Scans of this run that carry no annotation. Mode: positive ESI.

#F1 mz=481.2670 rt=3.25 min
mass       norm. int.
---------------------
237.0395   60
269.1293   50
281.1381   40
283.1097   80
287.0675   71
293.1342   60
342.4005   59
416.9303   68
440.6824   64
481.2609   999

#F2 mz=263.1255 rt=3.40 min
mass       norm. int.
---------------------
133.1148   227
144.9690   191
181.0870   396
182.0990   724
194.0980   153
195.1024   390
197.0853   169
207.1024   121
210.0993   150
219.1017   214
220.1082   124
233.1250   166
236.1436   140
247.1295   140
248.1448   999
263.1273   482

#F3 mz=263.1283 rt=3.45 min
mass       norm. int.
---------------------
152.0846   146
170.0953   198
181.0892   552
182.0968   442
193.1360   141
194.0941   141
195.1078   341
196.1159   144
207.1102   225
210.0148   132
210.0921   270
219.1004   189
220.1100   355
221.1201   139
236.1412   177
238.1548   148
248.1424   999
263.1248   393

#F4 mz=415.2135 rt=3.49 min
mass       norm. int.
---------------------
214.0546   47
219.0998   999
220.1021   175
237.1059   155
392.1882   42
413.2068   64
413.2695   104
415.2079   45

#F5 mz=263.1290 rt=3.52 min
mass       norm. int.
---------------------
100.0797   455
105.0732   325
163.1108   463
164.1059   374
178.0453   552
181.0897   999
182.0943   463
191.0647   349
195.0997   552
205.0828   357
220.1129   634
224.1246   487
227.1340   382
238.1525   463
246.1329   341
247.1347   349
248.1472   999

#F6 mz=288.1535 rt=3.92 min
mass       norm. int.
---------------------
92.0494    76
105.0693   147
117.0448   60
134.0579   94
155.0838   66
167.0648   65
167.1047   100
178.8874   81
182.0990   78
189.1272   104
195.0919   778
196.0955   101
209.1293   94
234.0695   82
244.0740   66
263.1704   73
286.1765   71
288.1517   999

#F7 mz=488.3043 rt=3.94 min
mass       norm. int.
---------------------
145.0980   39
147.1146   35
193.0999   43
205.1749   42
207.0937   41
265.1466   55
311.1391   60
413.2669   99
430.2859   51
430.9462   41
453.2812   34
468.2446   40
470.2816   146
471.2871   77
485.2849   64
485.7995   45
486.2542   57
488.2977   999

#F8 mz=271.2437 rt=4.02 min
mass       norm. int.
---------------------
105.0696   490
107.0874   450
128.0536   263
133.0595   220
143.0845   201
145.1009   282
159.1146   282
173.0885   234
206.9764   256
215.1780   348
235.1323   476
244.1323   589
247.1046   238
253.1365   999
262.1443   640
268.0907   315
269.0946   337
271.2413   271

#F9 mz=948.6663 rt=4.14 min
mass       norm. int.
---------------------
337.2536   113
412.2814   240
413.2880   143
430.2943   156
431.2988   119
448.3039   165
466.3127   350
467.3163   113
468.3185   113
470.3028   70
478.2653   70
483.3524   91
488.2965   999
489.3043   184
504.2642   113
751.3921   72
931.6242   338
932.6277   154

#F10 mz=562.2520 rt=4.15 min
mass       norm. int.
---------------------
105.0682   192
144.0770   266
174.0853   214
196.1352   183
270.1259   345
289.1570   180
310.1534   318
332.2027   247
369.7038   202
371.1494   504
372.1540   281
411.1763   999
412.2937   199
424.1366   186
464.2065   217
466.3310   192
504.2579   302
559.2797   189

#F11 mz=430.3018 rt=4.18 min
mass       norm. int.
---------------------
131.0838   86
159.1166   159
171.1134   142
173.1319   86
185.1364   67
197.1302   73
209.1325   95
211.1454   97
213.1659   71
223.1517   70
227.1417   180
243.1719   95
319.2430   107
337.2524   406
338.2573   112
412.2851   999
412.3457   82
413.2888   341

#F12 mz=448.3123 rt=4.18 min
mass       norm. int.
---------------------
158.0781   67
159.1187   113
187.1478   110
199.1482   89
209.1306   93
213.1620   114
227.1426   84
237.1631   71
241.1598   92
253.1863   66
319.2433   113
337.2520   240
338.2607   66
412.2859   999
413.2879   397
430.2976   272
431.3019   90
448.3112   102

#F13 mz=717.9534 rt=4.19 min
mass       norm. int.
---------------------
319.2398   183
337.2513   284
412.2841   754
413.2885   267
414.2007   135
415.2039   72
430.2943   270
431.2980   97
448.3055   184
466.3185   480
467.3187   149
485.2960   105
485.7888   130
488.2934   82
504.2633   999
505.2681   183
522.2745   132
717.9433   315

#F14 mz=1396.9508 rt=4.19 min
mass       norm. int.
---------------------
412.2844   274
413.2888   47
430.2963   440
431.2983   139
448.3062   520
449.3101   148
466.3164   999
467.3195   211
468.3239   75
931.6252   584
932.6264   352
933.6306   101
1396.9308  70

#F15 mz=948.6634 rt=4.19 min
mass       norm. int.
---------------------
337.2532   95
412.2838   386
413.2884   124
430.2960   240
431.2990   57
448.3071   75
466.3154   174
467.3211   59
483.3427   47
488.2987   999
489.3024   152
504.2625   165
505.2668   43
717.9401   49
718.4476   74
931.6238   169
932.6307   95
933.6380   44

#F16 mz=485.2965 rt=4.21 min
mass       norm. int.
---------------------
199.1566   266
211.1458   177
213.1654   190
223.1487   256
227.1401   185
319.2373   182
337.2526   443
412.2858   785
413.2783   322
430.2982   369
448.3084   194
449.3119   327
466.3136   999
467.3195   369
468.2498   187
468.3287   231
470.2871   246
485.2909   975

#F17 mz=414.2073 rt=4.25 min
mass       norm. int.
---------------------
110.0990   500
131.0687   452
137.0555   483
140.1051   333
167.1051   373
171.1197   357
196.0515   460
209.0472   483
217.0966   428
229.0989   500
261.0804   492
262.1373   444
337.1880   373
340.1716   388
381.1929   349
391.1996   515
411.3768   500
412.1891   999

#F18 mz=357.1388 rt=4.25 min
mass       norm. int.
---------------------
119.0597   145
120.0437   123
140.1064   532
145.0394   273
146.0413   131
158.1178   89
162.0643   117
168.0727   124
175.1115   152
177.1306   77
188.0886   75
195.0929   229
196.0967   75
221.0711   81
230.1099   73
238.0975   371
355.1895   80
357.1365   999

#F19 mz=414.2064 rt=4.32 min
mass       norm. int.
---------------------
105.0687   100
107.0819   62
119.0853   130
133.0987   55
163.1109   60
164.0979   41
178.9994   41
195.1124   62
227.0850   49
237.1495   60
269.1668   58
275.0951   41
288.1563   59
375.1929   46
411.1714   70
412.1875   153
412.2844   50
414.2040   999

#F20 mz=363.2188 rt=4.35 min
mass       norm. int.
---------------------
97.0526    47
107.0866   61
119.0535   50
119.0853   73
140.1074   245
141.1080   69
142.1144   46
153.0230   46
165.0342   50
209.1454   57
242.0732   46
242.1368   48
281.1879   50
301.1578   48
341.1360   54
361.1976   143
361.2357   230
363.2136   999

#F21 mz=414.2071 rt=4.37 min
mass       norm. int.
---------------------
89.9272    46
119.0868   91
131.0802   47
133.0434   57
161.0948   37
169.1031   62
173.0675   46
178.9990   48
207.1239   48
236.1219   99
237.0271   51
245.1295   51
271.1635   53
289.1058   42
301.1431   43
313.1524   46
412.1829   79
414.2028   999

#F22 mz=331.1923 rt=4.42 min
mass       norm. int.
---------------------
91.0549    85
119.0904   126
143.0824   65
145.0983   112
185.1323   60
210.0981   109
287.1373   74
314.2100   82
315.1622   104
329.1045   58
329.1761   126
331.1889   999

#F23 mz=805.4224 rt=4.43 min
mass       norm. int.
---------------------
392.2356   62
414.2018   999
415.2061   218
415.2606   70
416.2002   549
417.1965   85
463.2390   42
526.1691   42
803.2869   66

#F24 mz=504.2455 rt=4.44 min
mass       norm. int.
---------------------
119.0602   74
134.0609   160
174.0903   73
195.0927   158
212.1175   377
220.0885   48
292.1454   129
310.1552   999
311.1580   179
313.1450   109
411.1820   140
412.1816   101
504.2390   824

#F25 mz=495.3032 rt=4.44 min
mass       norm. int.
---------------------
105.0712   488
107.0880   77
109.0977   106
134.0455   84
134.0985   77
140.1053   228
147.1126   78
158.1178   128
159.1172   84
174.1270   599
200.1384   91
227.0817   75
264.1523   711
265.1590   168
266.1482   359
267.0855   77
394.2387   116
495.2981   999

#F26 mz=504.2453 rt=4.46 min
mass       norm. int.
---------------------
119.0577   64
134.0610   129
192.1010   41
195.0923   176
212.1182   321
213.1217   67
220.0860   119
250.1339   43
292.1438   232
293.1497   50
310.1552   999
311.1599   177
313.1449   126
411.1822   152
412.1840   52

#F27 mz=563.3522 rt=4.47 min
mass       norm. int.
---------------------
95.0856    153
107.0884   118
123.0798   130
140.1060   283
155.1051   202
160.0876   109
172.1340   77
241.1662   97
242.1706   90
276.1332   90
312.1150   78
314.1879   102
316.2040   77
332.2004   999
333.2000   230
334.1938   497
561.2972   82
563.3461   997

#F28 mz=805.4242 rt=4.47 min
mass       norm. int.
---------------------
236.1216   41
331.1810   71
413.2598   46
414.2023   999
415.2054   295
416.2016   296

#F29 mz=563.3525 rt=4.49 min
mass       norm. int.
---------------------
95.0901    87
140.1075   179
155.1048   124
173.1329   86
195.0364   92
249.1847   93
332.1980   717
332.2678   89
333.2021   310
334.1980   265
335.2119   106
341.1574   86
368.1670   84
405.2726   83
425.3332   89
546.3299   89
561.2993   102
563.3484   999

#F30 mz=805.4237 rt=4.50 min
mass       norm. int.
---------------------
412.1788   46
413.1973   46
414.2009   999
415.2021   214
415.2764   63
416.1476   41
416.2013   349
417.2083   51
418.2670   65
428.2503   51
492.0244   49
523.2708   48
635.3260   48

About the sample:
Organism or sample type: Cyanobacteria
Instrument: maXis
Preparation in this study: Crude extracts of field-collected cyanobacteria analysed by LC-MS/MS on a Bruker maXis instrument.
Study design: A crude extract library of field-collected marine cyanobacteria from Panama and the Red Sea, profiled by LC-MS/MS for natural product discovery. Each run is a different field collection, with no designed comparison between groups.
This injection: method: maXis LC-MS/MS; material: field-collected marine cyanobacteria crude extract
Study: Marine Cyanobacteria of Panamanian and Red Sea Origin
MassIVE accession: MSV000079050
